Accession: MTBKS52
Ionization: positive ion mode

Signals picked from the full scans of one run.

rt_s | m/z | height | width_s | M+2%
1060 | 129.997 | 4.3e1 | 6 | -
1060 | 1421.655 | 3.2e1 | 6 | -
1061 | 560.500 | 8.8e1 | 3 | -
1061 | 617.575 | 7.5e1 | 4 | -
1061 | 653.627 | 6.8e1 | 5 | -
1061 | 940.826 | 6.3e1 | 5 | -
1061 | 1006.757 | 6.0e1 | 7 | -
1061 | 877.847 | 8.8e1 | 6 | -
1061 | 698.666 | 6.2e1 | 6 | -
1061 | 673.624 | 6.1e1 | 4 | -
1062 | 615.545 | 8.7e1 | 5 | -
1062 | 635.877 | 5.0e1 | 9 | -
1062 | 605.900 | 8.7e1 | 3 | -
1063 | 625.589 | 7.7e1 | 5 | -
1063 | 628.564 | 8.0e1 | 6 | -
1063 | 1518.658 | 6.3e1 | 3 | -
1063 | 657.606 | 5.7e1 | 4 | -
1063 | 558.478 | 5.3e1 | 5 | -
1063 | 714.729 | 3.4e1 | 4 | -
1064 | 551.529 | 8.1e1 | 8 | -
1064 | 645.604 | 6.9e1 | 6 | -
1064 | 1142.713 | 4.1e1 | 3 | -
1064 | 945.831 | 8.5e1 | 8 | -
1064 | 144.985 | 7.4e1 | 6 | -
1064 | 530.844 | 3.1e1 | 4 | -
1064 | 490.412 | 3.0e1 | 4 | -
1065 | 656.615 | 9.0e1 | 4 | -
1065 | 802.789 | 7.0e1 | 4 | -
1065 | 498.488 | 6.6e1 | 4 | -
1065 | 1217.794 | 5.7e1 | 5 | -
1065 | 734.796 | 6.9e1 | 3 | -
1066 | 663.635 | 7.5e1 | 9 | -
1066 | 677.646 | 7.1e1 | 3 | -
1066 | 512.499 | 6.6e1 | 4 | -
1066 | 710.641 | 5.4e1 | 4 | -
1066 | 810.841 | 4.0e1 | 4 | -
1066 | 495.451 | 3.3e1 | 4 | -
1066 | 532.480 | 7.6e1 | 5 | -
1066 | 555.547 | 6.7e1 | 7 | -
1067 | 146.979 | 3.8e1 | 6 | -
